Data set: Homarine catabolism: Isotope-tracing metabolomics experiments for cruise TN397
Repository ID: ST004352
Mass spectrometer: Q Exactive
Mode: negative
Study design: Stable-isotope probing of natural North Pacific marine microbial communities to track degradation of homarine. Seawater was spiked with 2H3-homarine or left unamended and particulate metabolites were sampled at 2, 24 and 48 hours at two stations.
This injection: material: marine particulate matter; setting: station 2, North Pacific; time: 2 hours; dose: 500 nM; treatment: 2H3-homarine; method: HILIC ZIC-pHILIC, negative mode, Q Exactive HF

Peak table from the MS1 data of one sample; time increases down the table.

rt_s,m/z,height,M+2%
722,114.019,1.6e5,-
722,140.046,1.2e5,-
722,201.078,1.1e5,-
722,210.078,9.7e4,-
722,150.030,9.1e4,-
722,142.040,8.8e4,-
722,200.094,7.9e4,-
722,228.089,6.5e4,-
722,115.050,4.4e4,-
722,139.062,4.0e4,-
723,179.057,6.9e4,-
723,151.050,6.5e4,-
723,204.089,6.2e4,-
723,61.009,4.6e4,-
724,339.024,6.3e4,-
724,228.070,3.8e4,-
725,108.044,3.9e4,-
728,115.006,5.3e4,-
729,377.086,5.3e4,-
730,341.109,3.1e5,-
730,210.931,1.5e5,-
731,111.019,1.2e5,-
731,232.925,7.0e4,-
731,286.912,6.7e4,-
731,113.023,5.5e4,-
731,126.030,4.2e4,-
731,119.035,4.0e4,-
732,154.947,3.5e5,-
732,174.088,1.4e5,-
732,173.957,1.3e5,-
732,115.003,7.0e4,-
732,117.045,4.9e4,-
732,174.040,4.5e4,-
732,90.970,4.5e5,-
732,160.061,2.9e5,-
732,131.082,1.6e5,-
736,159.029,8.9e4,-
737,88.039,3.8e5,-
737,61.003,1.5e5,-
737,152.970,8.0e4,-
737,155.946,4.2e4,-
738,114.019,1.7e5,-
738,172.010,1.4e5,-
738,61.004,1.1e5,-
738,143.035,5.7e4,-
738,166.028,5.5e4,-
738,158.035,5.5e4,-
739,244.059,8.9e4,-
740,78.958,1.1e5,-
740,182.058,9.0e4,-
740,174.954,8.3e4,-
740,61.009,4.4e4,-
741,61.027,1.1e5,-
741,125.071,4.8e4,-
742,90.970,5.0e5,-
742,235.953,6.1e4,-
742,135.970,4.6e4,-
742,154.011,4.4e4,-
743,185.083,9.1e4,-
743,96.044,6.1e4,-
743,273.039,5.7e4,-
743,188.094,4.8e4,-
743,99.008,3.9e4,-
744,146.071,1.7e5,-
744,123.019,1.1e5,-
744,228.089,7.0e4,-
744,176.082,5.5e4,-
744,84.044,5.3e4,-
744,137.054,4.3e4,-
744,180.077,4.0e4,-
744,61.017,4.4e5,-
744,154.061,5.2e4,-
744,196.062,4.0e4,-
744,122.024,3.9e4,-
745,76.987,3.0e5,-
745,188.057,6.7e4,-
745,171.138,6.0e4,-
745,158.072,5.1e4,-
745,108.032,4.8e4,-
745,148.062,4.2e4,-
745,123.030,4.1e4,-
746,115.050,4.8e4,-
746,91.039,4.7e4,-
746,122.071,4.3e4,-
747,225.089,6.5e4,-
747,205.073,6.3e4,-
747,167.057,5.1e4,-
747,177.041,4.2e4,-
747,152.034,4.2e4,-
748,121.059,5.4e4,-
749,134.960,1.9e5,-
749,213.073,7.2e4,-
749,94.956,4.4e4,-
750,203.093,6.0e4,-
750,85.040,4.6e4,-
750,174.041,3.9e4,-
751,122.035,4.0e5,-
751,162.078,8.4e4,-
751,126.030,4.8e4,-
751,239.106,4.6e4,-
751,153.030,4.1e4,-
751,165.041,4.0e4,-
752,227.058,4.4e4,-
753,169.098,4.8e4,-
754,61.026,8.1e4,-
754,115.006,4.9e4,-
754,154.061,3.8e4,-
755,205.159,6.4e4,-
756,306.050,8.1e4,-
756,80.011,4.8e4,-
757,80.024,4.6e4,-
757,199.073,4.2e4,-
757,93.045,4.1e4,-
758,61.003,8.1e4,-
758,115.050,4.2e4,-
759,122.035,3.9e5,-
759,169.051,6.0e4,-
759,188.094,5.0e4,-
759,199.062,4.9e4,-
761,129.018,8.0e4,-
762,90.970,5.8e5,-
762,171.006,3.6e5,-
762,129.091,1.3e5,-
763,147.029,4.6e5,-
763,87.044,4.1e5,-
763,73.028,3.9e5,-
763,101.060,2.5e5,-
763,99.008,7.8e4,-
763,214.080,7.2e4,-
763,61.222,4.2e4,-
763,103.039,3.9e4,-
764,82.960,6.8e4,-
764,316.045,4.4e4,-
765,122.035,4.8e5,-
765,105.045,4.4e5,-
765,193.071,1.1e5,-
765,151.062,7.8e4,-
765,134.046,6.4e4,-
765,231.099,6.0e4,-
765,149.054,4.3e4,-
766,61.004,8.0e4,-
766,107.037,8.0e4,-
766,93.019,5.5e4,-
766,143.035,4.7e4,-
766,158.035,4.0e4,-
767,76.969,4.3e5,-
767,78.918,1.0e5,-
767,61.027,7.5e4,-
767,213.088,4.6e4,-
768,167.996,1.4e5,-
768,191.975,4.3e4,-
768,211.073,4.0e4,-
769,213.089,5.5e4,-
770,606.075,6.6e4,-
770,117.045,5.2e4,-
771,257.939,4.9e4,-
771,148.062,4.4e4,-
773,275.125,1.2e5,-
774,101.023,2.7e5,-
774,323.029,1.4e5,-
775,61.027,8.2e4,-
775,68.024,5.2e4,-
776,276.989,8.4e4,-
777,93.045,6.7e4,-
777,88.039,5.7e4,-
777,196.062,4.6e4,-
777,170.996,4.1e4,-
779,341.109,5.5e4,-
779,115.050,4.7e4,-
780,177.040,3.0e5,-
780,159.029,6.9e4,-
780,134.894,4.1e4,-
781,96.044,5.0e4,-
782,131.035,4.3e5,-
782,199.062,3.9e4,-
783,122.035,4.9e5,-
783,121.051,4.0e5,-
783,151.062,6.8e4,-
783,93.000,6.5e4,-
783,94.040,6.0e4,-
783,239.106,4.4e4,-
784,140.965,1.2e5,-
786,101.060,2.3e5,-
786,214.081,1.0e5,-
786,226.921,4.2e4,-
786,84.008,2.1e5,-
786,61.027,8.4e4,-
786,98.973,5.1e4,-
788,132.983,4.1e5,-
788,415.146,8.4e4,-
788,61.004,7.5e4,-
788,115.029,6.8e4,-
788,122.071,6.1e4,-
788,154.061,6.0e4,-
788,228.089,5.8e4,-
788,180.077,5.3e4,-
788,137.071,4.9e4,-
788,213.088,4.6e4,-
788,188.094,4.4e4,-
788,123.030,4.2e4,-
789,105.045,5.0e5,-
789,191.093,6.7e4,-
789,167.057,5.6e4,-
789,94.956,4.4e4,-
789,141.066,4.0e4,-
790,107.024,3.3e5,-
790,111.019,1.9e5,-
791,158.035,6.1e4,-
791,82.960,4.6e4,-
791,199.073,4.5e4,-
793,61.007,4.6e4,-
794,113.023,5.8e4,-
795,122.035,3.4e5,-
795,143.035,5.8e4,-
795,176.046,4.4e4,-
796,107.024,2.8e5,-
796,141.030,4.5e4,-
796,88.039,4.2e4,-
797,151.050,6.2e4,-
797,148.062,6.1e4,-
797,117.020,5.0e4,-
797,199.062,4.4e4,-
797,137.071,4.0e4,-
797,83.993,4.0e4,-
797,200.057,4.0e4,-
798,165.019,4.5e5,-
798,87.044,4.1e5,-
798,61.027,9.2e4,-
798,91.039,5.9e4,-
799,188.057,7.1e4,-
799,239.106,4.3e4,-
799,96.044,4.3e4,-
799,135.970,4.2e4,-
799,99.055,4.1e4,-
801,82.040,5.8e5,-
801,76.987,4.4e5,-
801,123.055,4.2e5,-
801,111.019,1.8e5,-
801,94.040,7.0e4,-
801,84.044,5.8e4,-
801,61.001,2.0e5,-
801,346.056,4.0e4,-
801,61.043,3.9e4,-
802,61.027,7.0e4,-
803,68.024,5.9e4,-
803,229.012,5.7e4,-
804,322.045,6.1e4,-
804,243.100,5.6e4,-
805,103.003,3.4e5,-
805,213.089,6.0e4,-
806,61.027,8.8e4,-
806,108.032,4.3e4,-
809,115.003,1.4e5,-
810,105.045,5.0e5,-
810,98.973,4.0e4,-
811,107.024,3.1e5,-
811,101.060,2.6e5,-
811,214.080,7.0e4,-
811,126.030,4.9e4,-
811,88.039,4.2e4,-
812,176.082,6.7e4,-
812,123.067,4.8e4,-
813,122.071,4.7e4,-
813,61.017,4.3e5,-
813,114.055,4.6e4,-
813,212.236,4.0e4,-
814,137.054,5.1e4,-
814,196.062,4.9e4,-
815,122.035,4.1e5,-
815,188.094,5.7e4,-
815,82.960,5.5e4,-
815,159.030,4.8e4,-
816,146.054,7.4e4,-
816,93.028,5.1e4,-
816,121.059,4.6e4,-
816,125.071,4.5e4,-
816,96.019,4.2e4,-
816,144.974,4.0e4,-
817,96.008,1.2e5,-
817,100.984,1.1e5,-
818,155.035,4.9e4,-
819,211.912,4.0e4,-
821,93.019,5.1e4,-
822,61.017,4.5e5,-
822,172.051,3.9e4,-
824,107.037,7.8e4,-
824,169.051,5.9e4,-
824,97.003,4.9e4,-
825,105.045,5.7e5,-
825,76.987,4.1e5,-
825,93.008,3.3e5,-
825,138.066,2.4e5,-
825,228.089,6.4e4,-
825,148.062,5.6e4,-
825,119.035,5.5e4,-
825,121.059,4.5e4,-
825,200.057,4.3e4,-
825,123.067,3.9e4,-
826,183.067,7.8e4,-
826,214.080,7.6e4,-
826,147.030,7.0e4,-
827,289.033,3.8e5,-
827,61.027,9.4e4,-
827,68.024,4.6e4,-
827,94.956,4.6e4,-
827,165.041,3.9e4,-
828,133.984,1.4e5,-
828,61.036,9.1e4,-
828,99.008,4.3e4,-
828,158.016,3.8e4,-
830,61.017,4.3e5,-
830,241.012,8.5e4,-
831,133.984,1.5e5,-
831,165.019,3.8e4,-
832,188.094,4.3e4,-
832,137.054,3.9e4,-
832,100.998,3.8e4,-
833,115.050,5.0e4,-
833,61.006,3.9e4,-
834,171.138,6.5e4,-
835,179.055,2.6e5,-
835,141.030,4.0e4,-
837,80.024,4.6e4,-
838,194.905,4.3e4,-
838,155.035,3.9e4,-
839,148.961,1.8e5,-
839,115.006,5.5e4,-
840,143.107,1.9e5,-
840,125.071,4.5e4,-
840,122.071,4.4e4,-
841,192.972,7.2e4,-
841,93.028,4.1e4,-
842,147.030,6.4e4,-
842,176.046,4.9e4,-
842,119.035,4.3e4,-
842,99.055,3.9e4,-
843,132.983,5.0e5,-
843,134.981,1.7e5,-
843,141.030,4.5e4,-
844,115.003,4.1e4,-
844,199.073,4.1e4,-
845,137.940,5.3e4,-
846,140.965,1.0e5,-
846,191.975,7.3e4,-
849,190.974,1.5e5,-
849,61.027,8.6e4,-
849,211.912,4.6e4,-
850,88.039,4.7e4,-
850,237.124,5.5e4,-
850,212.236,4.0e4,-
851,168.981,1.0e5,-
852,98.973,3.9e4,-
854,172.976,1.1e5,-
857,82.040,5.7e5,-
857,180.077,5.5e4,-
858,138.030,1.2e5,-
858,80.024,6.2e4,-
858,137.054,5.1e4,-
858,135.019,4.6e4,-
858,94.956,4.1e4,-
858,99.008,4.1e4,-
859,225.089,6.7e4,-
860,93.019,5.5e4,-
860,215.009,5.2e4,-
861,121.051,4.7e5,-
861,173.046,1.1e5,-
861,161.082,1.0e5,-
861,135.067,9.9e4,-
861,223.046,9.3e4,-
861,158.072,6.6e4,-
861,94.040,5.4e4,-
861,148.062,5.3e4,-
861,92.013,4.2e4,-
861,112.051,4.1e4,-
861,255.100,3.9e4,-
862,160.051,1.2e5,-
862,115.029,8.6e4,-
862,206.952,8.4e4,-
862,228.089,7.1e4,-
862,93.045,5.8e4,-
862,155.036,5.6e4,-
862,122.071,5.2e4,-
862,83.993,4.9e4,-
862,203.057,4.2e4,-
862,170.046,4.0e4,-
863,75.993,2.9e5,-
863,125.035,1.9e5,-
863,148.961,1.6e5,-
863,123.019,1.2e5,-
863,202.073,1.1e5,-
863,188.057,8.1e4,-
863,142.040,7.4e4,-
863,200.094,7.1e4,-
863,149.054,6.0e4,-
863,99.055,5.7e4,-
863,176.046,5.1e4,-
863,160.070,4.4e4,-
863,199.062,4.2e4,-
863,123.030,3.9e4,-
863,184.062,9.5e4,-
